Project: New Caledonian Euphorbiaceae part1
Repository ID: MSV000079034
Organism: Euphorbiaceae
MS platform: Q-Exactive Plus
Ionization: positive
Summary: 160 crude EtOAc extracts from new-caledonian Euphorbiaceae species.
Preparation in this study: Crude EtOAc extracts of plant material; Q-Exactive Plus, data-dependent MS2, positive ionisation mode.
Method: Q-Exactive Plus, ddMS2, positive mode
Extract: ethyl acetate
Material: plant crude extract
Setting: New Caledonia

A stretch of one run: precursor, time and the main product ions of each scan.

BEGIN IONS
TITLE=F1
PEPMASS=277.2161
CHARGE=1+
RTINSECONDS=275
93.070 100
121.101 73
107.086 70
135.117 65
81.070 58
95.086 49
67.055 49
79.055 47
277.216 34
149.132 29
69.070 27
109.101 26
119.085 25
147.117 25
83.086 22
133.101 22
55.055 22
91.055 18
111.081 17
105.070 17
161.132 12
55.018 11
131.086 10
151.111 10
163.147 10
259.205 9
165.127 9
95.049 9
END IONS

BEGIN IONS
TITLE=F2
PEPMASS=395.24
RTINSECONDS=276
98.097 100
311.117 56
195.099 25
182.154 18
395.240 13
335.218 11
312.121 4
57.071 3
65.915 3
235.130 2
96.081 2
107.086 1
81.070 1
85.065 1
65.912 1
99.100 1
214.027 1
69.070 1
END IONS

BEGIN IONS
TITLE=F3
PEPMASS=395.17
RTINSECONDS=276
98.097 100
311.117 56
195.099 26
182.154 17
335.218 14
64.063 11
312.121 4
99.100 3
81.070 3
96.081 2
235.131 2
64.060 2
57.070 2
294.088 2
107.086 1
109.101 1
159.117 1
95.086 1
214.029 1
329.198 1
67.055 1
END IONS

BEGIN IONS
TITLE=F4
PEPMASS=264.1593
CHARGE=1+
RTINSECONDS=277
166.050 100
123.044 97
149.023 25
95.050 18
57.071 16
264.159 12
111.044 9
167.053 4
93.034 4
124.048 4
148.039 2
107.086 1
END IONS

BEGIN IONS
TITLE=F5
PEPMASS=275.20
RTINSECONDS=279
275.201 100
133.101 98
105.070 90
147.117 88
119.086 87
91.055 49
81.070 44
93.070 36
145.101 35
131.085 34
95.086 33
107.086 33
69.070 33
159.117 31
67.055 28
161.132 26
79.055 26
55.055 21
121.101 21
173.132 21
149.096 20
109.101 18
117.070 16
83.086 15
135.117 13
135.080 13
257.190 13
157.101 12
END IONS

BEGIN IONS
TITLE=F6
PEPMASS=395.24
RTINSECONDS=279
98.097 100
311.117 54
182.154 15
395.240 10
335.220 5
312.119 5
195.099 4
57.071 4
99.100 2
81.070 2
95.086 1
96.081 1
93.070 1
END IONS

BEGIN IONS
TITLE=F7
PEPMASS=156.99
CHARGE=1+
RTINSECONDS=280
115.964 100
125.003 38
74.938 31
106.992 29
133.975 21
97.008 13
92.948 11
78.998 4
126.955 4
110.072 3
72.938 3
113.964 3
53.940 3
114.965 2
116.973 2
133.951 2
73.938 2
132.958 1
150.969 1
144.966 1
142.078 1
90.948 1
END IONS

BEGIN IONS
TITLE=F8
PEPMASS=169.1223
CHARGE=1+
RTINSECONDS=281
81.070 100
67.055 40
69.070 28
81.034 24
95.049 23
123.117 22
99.044 13
55.055 13
109.065 11
109.101 10
83.086 9
57.071 8
71.050 8
83.050 8
117.959 8
95.086 7
79.055 6
128.951 5
93.070 5
73.029 4
53.039 4
151.112 4
71.086 4
82.074 4
69.034 3
107.086 3
169.122 3
119.957 3
END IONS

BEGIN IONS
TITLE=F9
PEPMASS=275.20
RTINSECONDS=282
133.101 100
275.201 91
105.070 79
147.117 77
119.086 75
91.055 49
81.070 44
95.086 37
145.101 30
67.055 29
107.086 29
131.086 28
93.070 27
69.070 27
161.132 25
159.117 25
149.097 23
121.101 21
79.055 19
109.102 18
257.189 16
173.133 14
55.055 13
83.086 12
83.050 7
157.101 7
163.112 7
171.116 7
END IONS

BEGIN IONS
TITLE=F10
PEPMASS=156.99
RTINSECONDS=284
115.964 100
125.003 35
74.938 31
106.992 27
133.975 20
92.948 11
97.008 10
78.997 4
126.956 3
113.964 3
110.071 3
72.938 2
114.966 2
116.973 2
53.940 2
133.950 2
156.990 1
73.938 1
90.948 1
END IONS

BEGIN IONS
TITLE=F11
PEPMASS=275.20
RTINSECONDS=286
133.101 100
147.117 98
275.200 93
119.085 93
105.070 81
81.070 53
91.055 51
145.101 41
93.070 41
107.086 35
67.055 35
95.086 35
131.085 32
159.117 29
121.101 26
55.055 26
69.070 25
79.055 25
83.086 23
109.101 20
109.065 19
149.096 18
161.132 17
135.080 17
97.065 11
257.189 10
173.133 10
163.112 8
END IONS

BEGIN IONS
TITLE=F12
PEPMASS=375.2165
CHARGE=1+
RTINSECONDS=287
57.071 100
231.101 13
109.101 11
127.112 11
249.112 10
67.055 9
187.075 4
375.216 3
247.095 3
216.078 3
159.081 2
81.071 2
58.074 2
217.086 1
END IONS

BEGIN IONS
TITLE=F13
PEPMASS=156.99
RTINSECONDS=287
115.964 100
125.003 36
74.938 30
106.992 28
133.975 21
97.008 11
92.948 10
78.998 5
72.938 3
126.955 3
110.071 3
114.965 2
116.973 2
113.964 2
53.940 2
156.990 1
144.966 1
133.951 1
73.938 1
90.948 1
END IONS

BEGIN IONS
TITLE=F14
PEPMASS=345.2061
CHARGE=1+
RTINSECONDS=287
57.071 100
201.091 15
109.102 10
67.055 9
127.112 7
219.101 4
81.070 2
189.091 1
171.080 1
141.070 1
69.070 1
83.086 1
END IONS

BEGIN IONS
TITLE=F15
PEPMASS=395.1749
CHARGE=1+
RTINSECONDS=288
98.097 100
311.117 48
182.154 17
195.099 7
57.070 4
312.120 4
99.100 4
335.218 4
81.070 2
214.028 2
95.086 2
96.081 2
294.090 2
235.131 2
85.065 2
395.173 1
93.070 1
107.086 1
69.070 1
END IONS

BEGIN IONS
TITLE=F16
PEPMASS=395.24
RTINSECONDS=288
98.097 100
311.117 50
182.154 15
195.099 15
335.219 9
235.131 6
312.119 5
99.100 4
57.070 3
95.086 2
96.081 2
83.086 1
81.070 1
395.240 1
147.117 1
294.090 1
85.029 1
67.055 1
105.070 1
END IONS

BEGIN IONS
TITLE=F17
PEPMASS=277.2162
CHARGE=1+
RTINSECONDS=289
93.070 100
107.086 82
277.216 79
81.070 77
67.055 69
79.055 62
121.101 60
135.117 57
95.086 50
149.132 35
109.101 34
69.070 33
119.086 33
133.101 32
105.070 27
147.117 27
83.086 23
91.054 23
55.055 19
161.132 17
111.081 16
163.112 14
97.102 14
145.101 14
151.112 13
71.086 13
97.065 12
99.081 12
END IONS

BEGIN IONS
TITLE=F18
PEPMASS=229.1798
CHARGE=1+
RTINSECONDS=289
71.086 100
85.102 72
57.071 66
95.086 65
81.070 57
57.034 53
67.055 27
229.178 26
155.143 21
89.060 20
109.101 18
103.076 18
69.070 16
173.154 16
83.086 10
55.055 7
137.132 5
88.076 3
159.116 3
85.065 3
117.091 3
133.101 3
119.086 2
58.066 2
210.986 2
145.914 2
92.091 2
END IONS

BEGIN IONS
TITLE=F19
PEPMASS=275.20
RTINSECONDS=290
133.101 100
275.201 94
119.086 85
105.070 81
147.117 75
91.055 61
64.049 52
81.070 50
95.086 36
107.086 31
93.070 30
145.101 29
67.055 29
131.085 28
159.117 26
55.055 26
69.070 22
109.101 20
83.086 20
121.101 18
79.055 18
173.133 18
149.096 15
257.189 14
163.111 14
107.050 8
161.132 7
135.080 7
END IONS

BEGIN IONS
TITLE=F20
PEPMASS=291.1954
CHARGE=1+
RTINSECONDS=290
57.071 100
85.065 92
137.096 30
67.055 27
109.101 25
95.050 22
207.138 19
147.081 17
163.112 16
245.190 16
93.070 15
81.070 15
145.101 14
63.939 14
119.085 14
291.195 14
107.086 13
179.106 13
79.055 13
95.086 13
171.117 11
107.049 11
273.185 11
131.086 10
97.102 10
55.055 10
91.055 9
165.091 9
END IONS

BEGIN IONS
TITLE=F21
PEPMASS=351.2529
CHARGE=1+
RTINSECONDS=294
259.205 100
147.117 86
133.101 75
93.070 68
107.086 62
119.086 60
121.101 57
135.117 55
81.070 51
95.086 49
161.132 45
105.070 42
79.055 41
67.055 38
159.117 38
149.132 37
91.055 31
145.101 27
185.132 26
241.195 23
109.102 22
171.117 20
173.132 19
175.148 19
131.085 18
69.070 14
199.148 12
83.086 12
END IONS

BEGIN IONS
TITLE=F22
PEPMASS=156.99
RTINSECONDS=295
115.964 100
74.938 30
125.003 29
133.975 21
106.992 21
92.948 11
97.008 9
78.997 4
113.964 3
110.071 3
72.938 2
126.955 2
114.966 2
116.972 2
156.990 2
53.940 1
133.951 1
END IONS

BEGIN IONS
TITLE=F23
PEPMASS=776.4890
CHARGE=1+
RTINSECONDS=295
704.430 100
776.488 78
632.374 51
676.434 39
604.379 29
705.434 16
686.417 10
633.372 9
634.369 8
591.345 8
748.479 6
758.471 5
520.345 4
407.264 4
677.443 4
491.291 3
658.418 3
562.320 3
207.989 2
657.936 2
335.208 2
605.371 2
682.575 2
336.210 2
182.789 2
184.811 2
END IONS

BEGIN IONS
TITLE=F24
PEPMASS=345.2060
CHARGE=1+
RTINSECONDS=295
57.071 100
201.091 17
67.055 12
109.101 11
127.112 10
219.101 3
189.091 3
95.086 2
241.235 2
292.075 1
119.086 1
165.153 1
69.071 1
98.097 1
54.995 1
55.055 1
64.089 1
END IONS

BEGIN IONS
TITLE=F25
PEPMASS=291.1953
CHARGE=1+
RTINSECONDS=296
71.086 100
99.081 83
193.122 41
95.086 35
151.112 32
291.195 28
93.070 28
81.070 28
107.049 26
119.086 22
175.112 22
149.096 21
95.049 21
67.055 21
245.189 20
131.085 20
57.070 19
91.055 19
107.086 18
85.065 18
79.055 17
69.070 16
135.080 16
121.101 15
177.091 15
145.101 14
105.070 13
179.107 13
END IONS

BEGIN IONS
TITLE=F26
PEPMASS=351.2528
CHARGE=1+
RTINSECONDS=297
259.205 100
147.117 97
133.101 71
93.070 69
161.132 67
107.086 63
135.117 63
119.086 61
121.101 52
81.070 51
95.086 49
149.133 48
105.070 44
79.055 39
67.055 37
159.117 36
145.101 32
91.055 30
171.117 27
185.133 26
241.195 25
131.086 23
109.101 23
175.148 21
173.132 20
69.070 18
199.149 17
157.101 15
END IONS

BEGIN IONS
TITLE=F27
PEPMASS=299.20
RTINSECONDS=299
81.070 100
67.055 77
95.086 75
69.070 60
147.080 58
97.101 58
96.089 45
109.101 45
125.096 42
107.086 36
93.070 34
82.074 33
239.143 33
55.055 32
98.105 31
123.080 29
83.086 29
126.099 27
68.058 26
121.101 24
257.154 24
213.128 23
94.074 22
110.105 22
122.105 21
79.055 20
135.117 20
136.120 20
END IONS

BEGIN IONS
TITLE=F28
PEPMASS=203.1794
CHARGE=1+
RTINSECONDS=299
203.179 100
95.086 67
147.117 54
109.101 47
107.086 45
81.070 40
133.101 28
121.101 28
105.070 26
119.086 20
161.132 19
93.070 16
123.117 12
69.070 11
175.148 9
67.055 7
91.055 7
135.117 5
79.055 4
148.120 4
83.086 4
84.960 4
55.055 3
110.105 3
108.089 2
97.101 1
134.105 1
57.071 1
END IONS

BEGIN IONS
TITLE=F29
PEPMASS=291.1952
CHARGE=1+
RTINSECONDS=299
135.080 100
107.086 97
81.070 94
145.101 94
71.086 94
161.096 88
119.086 83
273.185 82
67.055 78
147.080 75
133.101 75
95.086 72
131.086 70
149.096 66
245.191 64
79.055 62
93.070 62
109.065 62
91.054 58
117.070 56
69.070 56
99.081 56
55.055 53
63.952 53
105.070 50
97.101 49
291.195 47
109.101 46
END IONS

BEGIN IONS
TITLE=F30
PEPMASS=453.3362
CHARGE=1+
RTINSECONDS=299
95.086 100
201.164 71
107.086 64
121.101 63
109.101 61
119.086 58
173.132 51
147.117 50
135.117 49
149.132 49
81.070 45
133.101 44
407.330 44
187.148 43
145.101 42
159.117 40
161.132 39
111.080 35
175.148 34
213.163 33
199.148 32
93.070 30
189.164 30
64.000 28
253.195 28
123.117 26
239.180 25
163.148 24
END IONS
